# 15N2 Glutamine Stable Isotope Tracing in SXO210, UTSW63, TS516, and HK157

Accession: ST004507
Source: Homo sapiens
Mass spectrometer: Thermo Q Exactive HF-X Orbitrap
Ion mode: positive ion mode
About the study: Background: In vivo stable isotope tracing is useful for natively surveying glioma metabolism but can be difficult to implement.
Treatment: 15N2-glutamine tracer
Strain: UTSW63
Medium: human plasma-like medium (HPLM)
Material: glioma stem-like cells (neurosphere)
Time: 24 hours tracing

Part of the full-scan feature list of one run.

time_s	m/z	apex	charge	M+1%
759	259.128	2.6e4	-	-
759	85.028	2.5e4	-	-
761	366.039	4.0e5	1	8
761	382.013	2.6e5	1	14
761	345.054	2.5e5	-	-
761	194.044	1.9e5	-	-
761	315.078	1.6e5	-	-
761	189.073	1.5e5	-	-
761	464.003	1.2e5	-	-
761	361.028	1.1e5	-	-
761	258.060	8.4e4	-	-
761	425.976	5.9e4	-	-
761	479.976	5.3e4	-	-
761	90.074	5.3e4	-	-
761	410.003	5.1e4	-	-
761	262.110	4.0e4	-	-
761	346.046	3.5e4	-	-
761	399.143	3.1e4	-	-
761	169.085	3.0e4	-	-
761	240.049	2.6e4	-	-
761	328.160	2.5e4	-	-
762	212.055	1.3e5	-	-
762	581.972	5.9e4	-	-
762	419.969	5.2e4	-	-
762	507.967	5.0e4	-	-
762	501.959	4.9e4	-	-
762	383.010	4.9e4	-	-
762	232.061	4.3e4	-	-
762	406.055	4.1e4	-	-
762	441.950	4.0e4	-	-
762	555.144	4.0e4	-	-
762	367.036	3.9e4	-	-
762	110.060	3.4e4	-	-
762	169.133	3.2e4	-	-
762	293.097	2.6e4	-	-
762	94.065	2.5e4	-	-
763	403.995	1.3e5	-	-
763	214.090	7.9e4	-	-
763	167.996	6.9e4	-	-
763	144.065	6.1e4	-	-
763	252.048	3.5e4	-	-
763	381.078	2.9e4	-	-
763	141.065	2.8e4	-	-
763	240.039	2.4e4	-	-
764	164.091	3.8e4	-	-
764	139.050	3.4e4	-	-
764	372.070	3.4e4	-	-
764	193.133	3.2e4	-	-
764	545.922	2.4e4	-	-
765	597.946	5.9e4	-	-
765	235.079	3.2e4	-	-
766	97.039	9.3e4	-	-
766	112.075	3.6e4	-	-
766	169.001	3.4e4	-	-
766	145.007	3.4e4	-	-
766	195.087	3.0e4	-	-
768	124.039	7.7e4	-	-
768	129.102	5.8e4	-	-
768	159.112	3.1e4	-	-
768	90.074	3.1e4	-	-
768	158.081	2.5e4	-	-
769	276.961	8.8e4	-	-
769	502.997	3.2e4	-	-
769	157.097	2.4e4	-	-
770	191.076	1.1e5	-	-
770	270.953	7.1e4	-	-
770	156.990	5.0e4	-	-
770	157.133	3.0e4	-	-
770	147.109	2.7e4	-	-
771	363.045	5.5e4	-	-
771	169.094	4.0e4	-	-
771	124.085	3.5e4	-	-
771	201.071	3.3e4	-	-
771	147.146	2.9e4	-	-
772	385.027	4.3e4	-	-
773	232.997	4.4e4	-	-
773	188.907	3.8e4	-	-
773	166.086	3.0e4	-	-
775	314.917	1.1e5	-	-
775	167.048	3.9e4	-	-
775	143.106	3.0e4	-	-
775	132.084	2.9e4	-	-
775	142.122	2.5e4	-	-
776	126.970	4.1e5	-	-
776	162.034	4.1e5	-	-
776	140.985	3.0e5	-	-
776	254.979	1.6e5	-	-
776	172.975	9.7e4	-	-
776	207.050	4.7e4	-	-
776	454.876	3.2e4	-	-
776	530.878	3.0e4	-	-
777	250.024	2.3e5	-	-
777	405.198	4.8e4	-	-
777	292.935	4.3e4	-	-
777	153.981	4.2e4	-	-
777	112.954	3.5e4	-	-
778	448.117	5.3e4	-	-
778	134.936	3.7e4	-	-
778	588.881	3.1e4	-	-
779	90.074	4.3e4	-	-
